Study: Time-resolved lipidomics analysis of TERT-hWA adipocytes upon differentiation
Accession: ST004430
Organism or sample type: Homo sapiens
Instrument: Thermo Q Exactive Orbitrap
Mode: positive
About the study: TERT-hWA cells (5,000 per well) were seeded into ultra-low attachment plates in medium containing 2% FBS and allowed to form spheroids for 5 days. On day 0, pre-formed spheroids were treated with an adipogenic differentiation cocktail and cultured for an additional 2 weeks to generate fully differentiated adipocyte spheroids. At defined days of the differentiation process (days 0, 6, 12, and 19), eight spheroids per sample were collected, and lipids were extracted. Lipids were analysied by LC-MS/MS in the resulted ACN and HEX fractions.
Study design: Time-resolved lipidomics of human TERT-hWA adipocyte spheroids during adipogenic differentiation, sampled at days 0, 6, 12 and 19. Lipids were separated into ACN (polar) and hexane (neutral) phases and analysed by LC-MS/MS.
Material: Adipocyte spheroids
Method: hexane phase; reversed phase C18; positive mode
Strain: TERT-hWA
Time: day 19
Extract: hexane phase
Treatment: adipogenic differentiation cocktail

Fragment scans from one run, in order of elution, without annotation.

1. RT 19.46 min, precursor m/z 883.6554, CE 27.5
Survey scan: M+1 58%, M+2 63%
m/z | интенсивность
80.9485 | 1.00
97.0056 | 0.06
97.0091 | 0.06
547.4726 | 0.05
549.4897 | 0.07
569.4531 | 0.05
571.4706 | 0.08
825.6951 | 0.58

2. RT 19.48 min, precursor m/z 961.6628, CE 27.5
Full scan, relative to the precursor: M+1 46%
m/z | интенсивность
81.0706 | 0.05
84.0018 | 0.03
90.9772 | 0.04
97.0073 | 0.08
121.1019 | 0.04
132.8613 | 0.03
136.9338 | 0.03
325.1432 | 0.03
328.3274 | 0.03
330.0513 | 0.03
357.2248 | 0.02
364.2380 | 0.03
393.0999 | 0.03
393.1259 | 0.03
462.0450 | 0.03
543.4388 | 0.04
547.4705 | 0.05
549.4870 | 0.10
561.5861 | 0.03
561.9950 | 0.03
569.4540 | 0.13
571.4702 | 0.16
825.6956 | 1.00

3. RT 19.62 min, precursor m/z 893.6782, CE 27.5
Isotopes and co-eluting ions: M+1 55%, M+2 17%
m/z | интенсивность
81.0706 | 0.03
88.1127 | 0.04
90.9773 | 0.03
95.0861 | 0.03
97.0057 | 0.03
97.0090 | 0.02
547.4734 | 0.08
549.4896 | 0.10
569.4562 | 0.10
571.4705 | 0.15
825.6955 | 1.00
825.7776 | 0.02

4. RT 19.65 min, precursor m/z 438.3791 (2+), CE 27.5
m/z | интенсивность
69.4470 | 0.02
71.0863 | 0.04
80.9485 | 0.08
89.0603 | 0.71
90.9773 | 0.07
97.0056 | 0.11
97.0091 | 0.09
98.9195 | 0.03
100.0974 | 0.03
107.0709 | 0.06
107.9673 | 0.07
126.7964 | 0.03
133.0862 | 1.00
149.1178 | 0.13
151.0968 | 0.13
158.9640 | 0.05
177.1124 | 0.14
195.1237 | 0.04
216.9232 | 0.07
226.9519 | 0.03
227.2008 | 0.04
228.8285 | 0.05
239.1492 | 1.00
242.5903 | 0.02
276.1263 | 0.03
282.6718 | 0.03
388.1077 | 0.03
675.8311 | 0.03

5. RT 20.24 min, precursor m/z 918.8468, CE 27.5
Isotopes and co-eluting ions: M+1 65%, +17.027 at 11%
m/z | интенсивность
88.0763 | 0.11
88.1127 | 1.00
97.0073 | 0.03

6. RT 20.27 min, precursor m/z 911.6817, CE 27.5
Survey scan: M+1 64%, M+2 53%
m/z | интенсивность
65.9273 | 0.05
65.9293 | 0.04
80.9486 | 1.00
94.8588 | 0.03
97.0063 | 0.02
549.4894 | 0.03
571.4723 | 0.06
575.5046 | 0.04
577.5215 | 0.02
597.4861 | 0.08
599.5027 | 0.03
853.7265 | 0.70

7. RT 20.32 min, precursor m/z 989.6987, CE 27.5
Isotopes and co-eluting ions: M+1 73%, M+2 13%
m/z | интенсивность
81.0705 | 0.02
94.8554 | 0.02
94.8587 | 0.04
95.0861 | 0.03
97.0070 | 0.07
135.1171 | 0.02
549.4894 | 0.08
571.4704 | 0.09
575.5051 | 0.08
577.5201 | 0.05
597.4866 | 0.11
599.5025 | 0.11
853.7265 | 1.00

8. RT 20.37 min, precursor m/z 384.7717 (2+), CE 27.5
m/z | интенсивность
59.0500 | 0.02
62.0609 | 0.08
65.8325 | 0.24
81.0705 | 0.04
97.0072 | 0.08
102.0919 | 1.00
103.0954 | 0.02
123.1173 | 0.16
128.1075 | 0.05
184.1701 | 0.04
193.1389 | 0.02
202.1078 | 0.05
234.1781 | 0.07
284.1864 | 0.06
302.1960 | 0.03
303.3054 | 0.02
334.7281 | 0.05
338.3409 | 0.02
384.7727 | 0.49
585.3756 | 0.31
586.3787 | 0.07

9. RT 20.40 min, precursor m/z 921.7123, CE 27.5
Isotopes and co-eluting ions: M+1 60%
m/z | интенсивность
88.1127 | 0.03
90.9773 | 0.03
94.8554 | 0.02
94.8589 | 0.04
95.0861 | 0.02
549.4892 | 0.07
571.4706 | 0.10
575.5043 | 0.07
577.5200 | 0.06
597.4865 | 0.11
599.5024 | 0.07
853.7270 | 1.00

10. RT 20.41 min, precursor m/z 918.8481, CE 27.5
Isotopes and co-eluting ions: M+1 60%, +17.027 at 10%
m/z | интенсивность
88.0764 | 0.11
88.1128 | 1.00

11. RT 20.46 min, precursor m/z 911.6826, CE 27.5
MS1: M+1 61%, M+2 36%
m/z | интенсивность
80.9486 | 1.00
94.8586 | 0.02
97.0066 | 0.11
228.7604 | 0.02
549.4877 | 0.05
571.4717 | 0.06
575.5039 | 0.05
577.5205 | 0.02
597.4864 | 0.07
599.5025 | 0.06
853.7271 | 0.62

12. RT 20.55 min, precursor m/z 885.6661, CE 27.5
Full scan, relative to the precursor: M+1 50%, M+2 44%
m/z | интенсивность
74.0972 | 0.02
80.9485 | 1.00
91.9680 | 0.02
97.0082 | 0.03
549.4896 | 0.07
551.5028 | 0.02
571.4709 | 0.09
573.4860 | 0.02
827.7109 | 0.59

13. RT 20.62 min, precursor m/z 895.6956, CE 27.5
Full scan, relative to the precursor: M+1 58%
m/z | интенсивность
83.0863 | 0.02
88.1127 | 0.03
90.9772 | 0.03
91.9648 | 0.02
91.9681 | 0.04
95.0861 | 0.02
97.0073 | 0.03
549.4889 | 0.15
551.5040 | 0.06
571.4706 | 0.22
573.4865 | 0.06
827.7109 | 1.00

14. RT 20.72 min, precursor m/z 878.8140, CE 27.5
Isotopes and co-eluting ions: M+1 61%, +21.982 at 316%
m/z | интенсивность
74.0608 | 0.03
74.0972 | 1.00
97.0066 | 0.07
102.1283 | 0.03

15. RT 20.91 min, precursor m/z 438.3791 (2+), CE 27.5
m/z | интенсивность
65.9279 | 0.27
71.0861 | 0.04
80.9486 | 0.13
89.0604 | 0.74
90.9772 | 0.12
97.0057 | 0.04
97.0089 | 0.06
98.1048 | 0.02
98.9195 | 0.03
107.0708 | 0.06
107.9673 | 0.10
128.9539 | 0.03
133.0863 | 1.00
149.1175 | 0.10
151.0968 | 0.09
158.9644 | 0.10
168.0226 | 0.02
175.9552 | 0.03
177.1126 | 0.21
195.1231 | 0.06
216.9234 | 0.13
226.9520 | 0.04
239.1494 | 0.96
243.9419 | 0.03
407.7058 | 0.02
430.8328 | 0.03
641.9938 | 0.03
644.6564 | 0.02

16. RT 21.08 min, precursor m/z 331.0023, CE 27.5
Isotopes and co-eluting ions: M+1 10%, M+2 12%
m/z | интенсивность
80.9486 | 0.05
97.0058 | 0.03
97.0090 | 0.02
98.9848 | 1.00
159.0210 | 0.02
159.0420 | 0.25
174.9924 | 0.05
176.9897 | 0.12
215.0838 | 0.04
237.0472 | 0.03

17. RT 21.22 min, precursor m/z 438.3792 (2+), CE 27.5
m/z | интенсивность
65.7151 | 0.26
65.7171 | 0.09
80.9486 | 0.12
89.0604 | 0.65
90.9773 | 0.08
97.0061 | 0.08
97.0094 | 0.04
107.0708 | 0.04
107.9673 | 0.06
113.4410 | 0.02
117.9226 | 0.02
119.4999 | 0.02
127.9461 | 0.02
133.0862 | 0.87
149.1176 | 0.07
151.0967 | 0.10
158.9643 | 0.06
159.5830 | 0.02
177.1123 | 0.12
195.1229 | 0.09
216.9234 | 0.10
226.9518 | 0.04
239.1493 | 1.00
261.5147 | 0.02
278.4207 | 0.02
581.2330 | 0.02
798.7275 | 0.03
813.2532 | 0.02

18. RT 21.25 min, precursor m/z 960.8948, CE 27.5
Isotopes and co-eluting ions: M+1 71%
m/z | интенсивность
97.0069 | 0.03
102.1283 | 1.00

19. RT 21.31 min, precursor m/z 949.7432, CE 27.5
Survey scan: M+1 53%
m/z | интенсивность
88.1127 | 0.03
90.9772 | 0.02
95.0862 | 0.02
97.9698 | 0.02
97.9735 | 0.04
265.2527 | 0.02
577.5196 | 0.11
599.5018 | 0.17
603.5352 | 0.07
625.5172 | 0.13
881.7579 | 1.00

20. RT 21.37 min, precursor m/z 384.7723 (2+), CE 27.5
m/z | интенсивность
59.0500 | 0.02
62.0609 | 0.06
66.4027 | 0.06
66.4049 | 0.10
66.4091 | 0.02
66.4105 | 0.02
81.0706 | 0.06
84.0813 | 0.03
97.0063 | 0.04
102.0919 | 1.00
102.1281 | 0.02
103.0952 | 0.02
123.1172 | 0.15
124.1205 | 0.03
128.1073 | 0.05
184.1701 | 0.05
202.1079 | 0.09
234.1781 | 0.09
273.0294 | 0.02
284.1861 | 0.06
302.1964 | 0.04
338.3423 | 0.02
384.7727 | 0.47
467.3500 | 0.02
585.3762 | 0.27
586.3788 | 0.07

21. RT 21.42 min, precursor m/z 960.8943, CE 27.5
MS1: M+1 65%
m/z | интенсивность
102.1283 | 1.00

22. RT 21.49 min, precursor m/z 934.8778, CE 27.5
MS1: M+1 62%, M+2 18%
m/z | интенсивность
74.0972 | 0.04
102.1283 | 1.00

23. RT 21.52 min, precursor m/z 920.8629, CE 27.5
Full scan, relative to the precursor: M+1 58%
m/z | интенсивность
88.0763 | 0.14
88.1127 | 1.00
97.0078 | 0.05

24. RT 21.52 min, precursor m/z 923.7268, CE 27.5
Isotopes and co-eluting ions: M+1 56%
m/z | интенсивность
88.1126 | 0.04
90.9772 | 0.03
95.0793 | 0.02
95.0828 | 0.04
95.0861 | 0.03
551.5045 | 0.07
573.4867 | 0.06
577.5200 | 0.15
599.5018 | 0.21
855.7421 | 1.00

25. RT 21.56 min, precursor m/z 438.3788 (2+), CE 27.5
m/z | интенсивность
66.4039 | 0.22
69.8525 | 0.02
71.0862 | 0.05
80.9485 | 0.09
85.1018 | 0.04
89.0604 | 0.81
90.9773 | 0.06
97.0067 | 0.07
98.9195 | 0.03
102.8499 | 0.03
107.9674 | 0.05
133.0862 | 0.98
149.1178 | 0.14
151.0966 | 0.11
153.0187 | 0.03
158.9642 | 0.05
177.1124 | 0.19
177.8678 | 0.03
183.1751 | 0.03
195.1231 | 0.09
203.1088 | 0.03
216.9230 | 0.08
239.1493 | 1.00
377.8461 | 0.03
420.1949 | 0.02
630.3706 | 0.03
662.9255 | 0.03
801.8201 | 0.03

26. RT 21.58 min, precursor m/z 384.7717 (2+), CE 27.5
m/z | интенсивность
59.0500 | 0.03
62.0609 | 0.07
81.0706 | 0.07
84.0814 | 0.04
97.0066 | 0.14
102.0919 | 1.00
102.1284 | 0.03
103.0953 | 0.03
123.1173 | 0.17
124.2325 | 0.02
128.1076 | 0.04
148.7530 | 0.02
184.1700 | 0.03
193.1393 | 0.03
202.1078 | 0.12
228.9298 | 0.04
234.1781 | 0.10
284.1858 | 0.07
334.7275 | 0.05
384.7728 | 0.40
540.8058 | 0.02
585.3760 | 0.32
586.3801 | 0.08
752.5081 | 0.02

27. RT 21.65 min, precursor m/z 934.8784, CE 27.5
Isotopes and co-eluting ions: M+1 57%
m/z | интенсивность
97.0061 | 0.02
102.1283 | 1.00

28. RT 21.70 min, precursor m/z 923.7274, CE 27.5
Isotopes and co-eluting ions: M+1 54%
m/z | интенсивность
81.0706 | 0.02
88.1127 | 0.02
90.9773 | 0.04
95.0827 | 0.04
226.9516 | 0.04
551.5038 | 0.04
571.4698 | 0.03
573.4859 | 0.06
577.5199 | 0.12
599.5016 | 0.19
855.7420 | 1.00

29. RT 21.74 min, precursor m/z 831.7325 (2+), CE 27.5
m/z | интенсивность
239.2373 | 0.01
240.2409 | 0.01
551.5049 | 0.02
552.5079 | 0.07
553.5113 | 0.09
573.4865 | 0.03
574.4899 | 0.09
575.4929 | 0.11
831.7337 | 1.00

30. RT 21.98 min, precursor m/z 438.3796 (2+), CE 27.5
m/z | интенсивность
66.3526 | 0.06
66.3546 | 0.16
80.9485 | 0.18
85.1017 | 0.04
89.0603 | 0.62
90.9773 | 0.11
97.0058 | 0.04
97.0087 | 0.04
98.9194 | 0.05
107.0708 | 0.07
107.9673 | 0.11
120.3610 | 0.03
128.9539 | 0.05
130.5514 | 0.03
133.0862 | 0.98
149.1174 | 0.12
151.0967 | 0.12
158.9643 | 0.07
177.1122 | 0.16
195.1226 | 0.11
198.9570 | 0.03
216.9230 | 0.18
226.9516 | 0.05
234.8944 | 0.04
239.1492 | 1.00
583.4603 | 0.03
765.7881 | 0.03
820.7173 | 0.03

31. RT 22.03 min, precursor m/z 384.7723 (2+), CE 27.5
m/z | интенсивность
59.0499 | 0.02
62.0609 | 0.08
65.0417 | 0.02
66.4028 | 0.02
66.4055 | 0.08
66.4078 | 0.03
66.4119 | 0.05
66.4135 | 0.05
66.4150 | 0.03
81.0706 | 0.05
84.0815 | 0.03
97.0078 | 0.05
102.0919 | 1.00
103.0954 | 0.03
123.1173 | 0.19
128.1073 | 0.04
184.1700 | 0.04
193.1389 | 0.06
202.1076 | 0.07
234.1786 | 0.03
273.0295 | 0.04
284.1859 | 0.07
334.7284 | 0.04
384.7727 | 0.39
485.2859 | 0.02
485.3600 | 0.02
585.3759 | 0.32
586.3781 | 0.07

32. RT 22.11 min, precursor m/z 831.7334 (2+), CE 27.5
m/z | интенсивность
226.9517 | 0.01
239.0948 | 0.01
299.0619 | 0.01
355.0696 | 0.01
524.4801 | 0.01
551.5041 | 0.02
552.5081 | 0.08
553.5111 | 0.09
572.5524 | 0.01
573.4858 | 0.02
574.4901 | 0.11
575.4927 | 0.11
831.7332 | 1.00
1604.8219 | 0.01

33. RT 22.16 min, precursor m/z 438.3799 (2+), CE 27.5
m/z | интенсивность
65.9303 | 0.03
65.9322 | 0.25
71.0863 | 0.03
80.9486 | 0.14
85.1020 | 0.03
87.0446 | 0.03
89.0604 | 0.58
90.9772 | 0.15
97.0066 | 0.09
98.9196 | 0.03
107.9674 | 0.10
128.9539 | 0.03
133.0862 | 0.90
149.1176 | 0.11
151.0968 | 0.08
155.9145 | 0.03
158.9642 | 0.12
175.9546 | 0.03
177.1124 | 0.18
195.1232 | 0.07
216.9231 | 0.18
226.9518 | 0.05
234.8946 | 0.03
239.1493 | 1.00
549.4081 | 0.02
619.4871 | 0.03
781.9050 | 0.03
828.4390 | 0.03

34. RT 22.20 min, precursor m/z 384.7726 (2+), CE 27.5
m/z | интенсивность
62.0609 | 0.07
66.4047 | 0.02
66.4067 | 0.12
66.4083 | 0.03
81.0706 | 0.05
88.1126 | 0.02
95.0859 | 0.02
97.0084 | 0.04
102.0919 | 1.00
102.1282 | 0.03
103.0953 | 0.02
117.0913 | 0.02
123.1172 | 0.19
128.1073 | 0.04
193.1385 | 0.03
202.1080 | 0.07
234.1779 | 0.09
273.0286 | 0.03
284.1862 | 0.07
324.2172 | 0.03
334.7278 | 0.05
384.7727 | 0.36
402.2124 | 0.02
467.3492 | 0.02
585.3753 | 0.25
586.3778 | 0.07
707.4813 | 0.02

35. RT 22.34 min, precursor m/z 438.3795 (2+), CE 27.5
m/z | интенсивность
66.4073 | 0.18
80.9486 | 0.19
89.0603 | 0.66
90.9773 | 0.17
97.0071 | 0.07
98.9193 | 0.03
107.0706 | 0.06
107.9673 | 0.13
121.1226 | 0.03
128.9537 | 0.03
133.0862 | 0.84
142.8795 | 0.03
148.9355 | 0.03
149.1175 | 0.10
151.0968 | 0.09
158.9640 | 0.11
175.9541 | 0.03
177.1123 | 0.17
195.1230 | 0.10
198.9574 | 0.03
216.9231 | 0.15
226.9519 | 0.05
234.8941 | 0.04
239.1492 | 1.00
243.9419 | 0.04
314.0835 | 0.03
391.7224 | 0.03
818.9351 | 0.03

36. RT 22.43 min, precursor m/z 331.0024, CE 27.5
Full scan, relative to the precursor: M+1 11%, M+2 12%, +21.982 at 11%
m/z | интенсивность
80.9485 | 0.09
90.9773 | 0.02
97.0063 | 0.02
98.9847 | 1.00
116.9952 | 0.03
159.0209 | 0.03
159.0420 | 0.22
174.9923 | 0.07
176.9894 | 0.11
178.9021 | 0.05
215.0835 | 0.03

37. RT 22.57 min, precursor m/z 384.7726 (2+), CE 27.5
m/z | интенсивность
57.0707 | 0.02
59.0499 | 0.02
62.0609 | 0.06
65.6125 | 0.08
65.6145 | 0.20
80.9484 | 0.02
81.0706 | 0.06
84.0813 | 0.03
88.1127 | 0.03
97.0063 | 0.08
102.0919 | 1.00
103.0953 | 0.03
123.1172 | 0.15
128.1074 | 0.05
184.1704 | 0.03
193.1393 | 0.05
202.1080 | 0.09
234.1779 | 0.07
273.0295 | 0.03
284.1859 | 0.07
302.1968 | 0.02
384.7726 | 0.43
585.3752 | 0.30
586.3777 | 0.06

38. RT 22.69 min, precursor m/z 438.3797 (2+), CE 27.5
m/z | интенсивность
66.4071 | 0.15
66.4101 | 0.04
71.0864 | 0.03
80.9486 | 0.14
89.0604 | 0.69
90.9773 | 0.12
97.0074 | 0.07
98.9194 | 0.04
107.0708 | 0.06
107.9674 | 0.09
110.9361 | 0.03
111.7255 | 0.03
128.9537 | 0.04
133.0862 | 0.91
149.1177 | 0.11
151.0969 | 0.12
158.9645 | 0.09
175.9444 | 0.02
177.1054 | 0.03
177.1125 | 0.19
195.1234 | 0.09
216.9233 | 0.16
226.9520 | 0.04
239.1493 | 1.00
406.1245 | 0.03
411.2601 | 0.02
525.9406 | 0.03
745.9963 | 0.03

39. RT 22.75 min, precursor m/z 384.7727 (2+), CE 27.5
m/z | интенсивность
59.0500 | 0.02
62.0608 | 0.07
65.6147 | 0.26
81.0705 | 0.06
84.0815 | 0.02
97.0053 | 0.02
97.0086 | 0.06
102.0918 | 1.00
102.1283 | 0.04
123.1172 | 0.19
128.1073 | 0.04
193.1389 | 0.05
202.1077 | 0.10
234.1777 | 0.09
234.6802 | 0.03
273.0289 | 0.04
284.1859 | 0.05
302.1966 | 0.04
334.7283 | 0.03
384.7726 | 0.34
467.3464 | 0.02
585.3752 | 0.32
586.3757 | 0.05

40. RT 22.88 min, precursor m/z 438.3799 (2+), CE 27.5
m/z | интенсивность
62.9825 | 0.03
66.0635 | 0.05
66.0654 | 0.20
71.0863 | 0.03
80.9485 | 0.19
89.0603 | 0.66
90.9773 | 0.09
97.0052 | 0.04
97.0084 | 0.06
98.9195 | 0.06
107.0708 | 0.04
107.9672 | 0.11
121.1226 | 0.03
128.9539 | 0.03
131.1069 | 0.03
133.0862 | 0.90
149.1174 | 0.10
151.0967 | 0.09
158.9642 | 0.10
177.1123 | 0.22
183.1748 | 0.03
195.1232 | 0.08
216.9229 | 0.17
226.9514 | 0.04
227.2007 | 0.03
239.1492 | 1.00
243.9423 | 0.03
806.8067 | 0.02

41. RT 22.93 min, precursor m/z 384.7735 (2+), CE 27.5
m/z | интенсивность
62.0608 | 0.05
65.9692 | 0.15
81.0705 | 0.05
84.0815 | 0.02
95.0861 | 0.02
97.0077 | 0.06
102.0919 | 1.00
102.1283 | 0.03
123.1172 | 0.18
128.1073 | 0.04
184.1703 | 0.04
193.1388 | 0.04
202.1078 | 0.09
234.1777 | 0.12
273.0290 | 0.05
284.1860 | 0.06
302.1956 | 0.03
334.7283 | 0.04
384.7727 | 0.40
402.2110 | 0.03
585.3749 | 0.29
586.3776 | 0.04

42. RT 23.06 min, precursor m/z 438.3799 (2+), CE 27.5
m/z | интенсивность
62.9825 | 0.02
71.0863 | 0.03
80.9485 | 0.14
87.0446 | 0.03
89.0603 | 0.58
90.9772 | 0.12
97.0070 | 0.20
98.9195 | 0.03
102.1282 | 0.02
107.0709 | 0.03
107.9675 | 0.10
128.9538 | 0.05
133.0862 | 0.92
149.1174 | 0.12
151.0965 | 0.10
158.9643 | 0.08
177.1125 | 0.16
183.1746 | 0.02
195.1229 | 0.08
216.9227 | 0.13
226.9518 | 0.08
228.6861 | 0.05
239.1492 | 1.00
243.9428 | 0.03
246.5596 | 0.02
310.4222 | 0.03
676.1810 | 0.02
701.5831 | 0.03

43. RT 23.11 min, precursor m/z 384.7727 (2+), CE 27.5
m/z | интенсивность
57.0707 | 0.02
59.0499 | 0.02
62.0608 | 0.04
65.6493 | 0.17
65.6513 | 0.08
81.0705 | 0.06
97.0069 | 0.08
102.0919 | 1.00
102.1282 | 0.03
123.0419 | 0.03
123.1172 | 0.18
128.1074 | 0.04
184.1702 | 0.04
193.1388 | 0.05
202.1076 | 0.09
234.1777 | 0.06
273.0295 | 0.04
284.1861 | 0.07
302.1968 | 0.02
334.7279 | 0.04
384.7726 | 0.38
467.3476 | 0.02
585.3760 | 0.27
586.3805 | 0.08

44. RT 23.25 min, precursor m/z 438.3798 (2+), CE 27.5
m/z | интенсивность
62.9825 | 0.03
65.9365 | 0.05
65.9380 | 0.28
71.0864 | 0.03
80.9485 | 0.16
85.1019 | 0.04
89.0604 | 0.70
90.9772 | 0.11
97.0069 | 0.10
98.9195 | 0.03
107.0707 | 0.03
107.9674 | 0.11
128.9540 | 0.03
133.0862 | 0.91
149.1175 | 0.08
151.0967 | 0.07
158.9645 | 0.09
177.1124 | 0.16
183.1747 | 0.03
195.1234 | 0.08
216.9229 | 0.19
226.9522 | 0.10
227.2000 | 0.03
239.1493 | 1.00
243.9413 | 0.03
350.1963 | 0.03
363.9777 | 0.03
748.1942 | 0.03

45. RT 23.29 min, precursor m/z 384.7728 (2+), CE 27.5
m/z | интенсивность
62.0609 | 0.07
65.6515 | 0.24
81.0705 | 0.06
97.0073 | 0.08
101.0966 | 0.02
102.0919 | 1.00
102.1283 | 0.03
123.1173 | 0.16
128.1073 | 0.04
184.1703 | 0.03
193.1389 | 0.05
202.1076 | 0.11
234.1784 | 0.07
234.6793 | 0.03
273.0291 | 0.06
284.1864 | 0.07
302.1968 | 0.03
334.7277 | 0.05
384.7726 | 0.45
402.2129 | 0.03
467.3489 | 0.02
485.3601 | 0.02
585.3752 | 0.27
586.3783 | 0.06

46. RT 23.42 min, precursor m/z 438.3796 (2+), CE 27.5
m/z | интенсивность
62.9826 | 0.03
66.2307 | 0.17
66.2326 | 0.04
71.0864 | 0.03
80.9485 | 0.16
85.1019 | 0.03
89.0604 | 0.74
90.9773 | 0.14
97.0066 | 0.07
98.9196 | 0.04
106.9509 | 0.03
107.9673 | 0.10
128.9540 | 0.04
130.0867 | 0.03
133.0863 | 0.94
149.1175 | 0.07
151.0968 | 0.08
158.9644 | 0.09
177.1126 | 0.20
195.1232 | 0.07
216.9232 | 0.16
226.9516 | 0.04
227.2007 | 0.03
234.8954 | 0.03
234.9965 | 0.03
239.1494 | 1.00
428.8413 | 0.03
663.2140 | 0.03

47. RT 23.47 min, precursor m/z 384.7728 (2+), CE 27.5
m/z | интенсивность
57.0707 | 0.02
59.0500 | 0.02
62.0608 | 0.06
65.9710 | 0.15
81.0705 | 0.04
88.1127 | 0.02
97.0069 | 0.06
102.0919 | 1.00
102.1282 | 0.03
103.0952 | 0.04
123.1172 | 0.17
128.1073 | 0.03
184.1696 | 0.03
193.1390 | 0.03
202.1077 | 0.10
234.1779 | 0.10
273.0291 | 0.06
284.1863 | 0.06
302.1972 | 0.04
338.3404 | 0.03
384.7727 | 0.48
402.2125 | 0.02
467.3482 | 0.02
585.3755 | 0.35
586.3807 | 0.07

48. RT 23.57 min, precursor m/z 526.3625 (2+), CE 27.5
m/z | интенсивность
84.0814 | 0.06
89.0603 | 0.33
97.0058 | 0.07
97.0093 | 0.04
102.0919 | 1.00
123.1172 | 0.13
128.1073 | 0.04
128.9538 | 0.05
133.0862 | 0.41
149.1174 | 0.04
166.1594 | 0.03
177.1123 | 0.14
184.1699 | 0.06
202.1077 | 0.11
216.9232 | 0.04
284.1863 | 0.05
327.2017 | 0.23
334.7278 | 0.08
375.7675 | 0.17
376.2692 | 0.04
385.2699 | 0.08
467.3499 | 0.05
485.2873 | 0.07
526.3623 | 0.47
567.3644 | 0.04
585.3743 | 0.07
868.5541 | 0.24
869.5535 | 0.03

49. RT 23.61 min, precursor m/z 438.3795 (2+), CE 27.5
m/z | интенсивность
62.9826 | 0.04
66.4123 | 0.14
71.0863 | 0.03
80.9485 | 0.22
89.0603 | 0.71
90.9773 | 0.15
91.5554 | 0.03
97.0077 | 0.08
98.9196 | 0.05
106.9511 | 0.04
107.0708 | 0.06
107.9674 | 0.11
128.9539 | 0.05
133.0862 | 0.97
145.8485 | 0.03
149.1176 | 0.09
151.0969 | 0.09
158.9645 | 0.12
177.1125 | 0.19
195.1233 | 0.08
216.9234 | 0.14
226.9518 | 0.07
239.1492 | 1.00
243.9427 | 0.04
597.1970 | 0.03
744.5205 | 0.04
841.3298 | 0.03
865.6981 | 0.03

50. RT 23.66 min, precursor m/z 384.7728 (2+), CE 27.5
m/z | интенсивность
62.0608 | 0.05
65.6514 | 0.07
65.6534 | 0.16
71.0863 | 0.02
81.0706 | 0.06
83.0862 | 0.02
88.1126 | 0.02
97.0082 | 0.07
102.0919 | 1.00
102.1283 | 0.02
103.0952 | 0.04
123.1173 | 0.17
128.1074 | 0.03
184.1703 | 0.02
193.1387 | 0.03
202.1079 | 0.10
234.1784 | 0.06
234.6797 | 0.03
273.0291 | 0.05
284.1864 | 0.09
302.1963 | 0.02
334.7283 | 0.02
384.7726 | 0.40
402.2127 | 0.03
585.3757 | 0.30
586.3781 | 0.07
707.4843 | 0.02

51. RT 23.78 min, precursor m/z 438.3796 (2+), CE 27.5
m/z | интенсивность
65.9395 | 0.26
65.9415 | 0.05
69.1153 | 0.03
70.8512 | 0.02
80.9485 | 0.19
89.0603 | 0.67
90.9772 | 0.14
97.0077 | 0.10
98.9195 | 0.03
102.1283 | 0.04
107.0708 | 0.06
107.9671 | 0.14
109.3818 | 0.02
128.9538 | 0.04
133.0862 | 0.99
149.1177 | 0.12
151.0968 | 0.10
158.9644 | 0.10
177.1124 | 0.26
195.1233 | 0.08
198.9564 | 0.03
216.9227 | 0.20
226.9520 | 0.09
239.1492 | 1.00
243.9421 | 0.03
264.9507 | 0.03
420.6578 | 0.03
768.2560 | 0.03
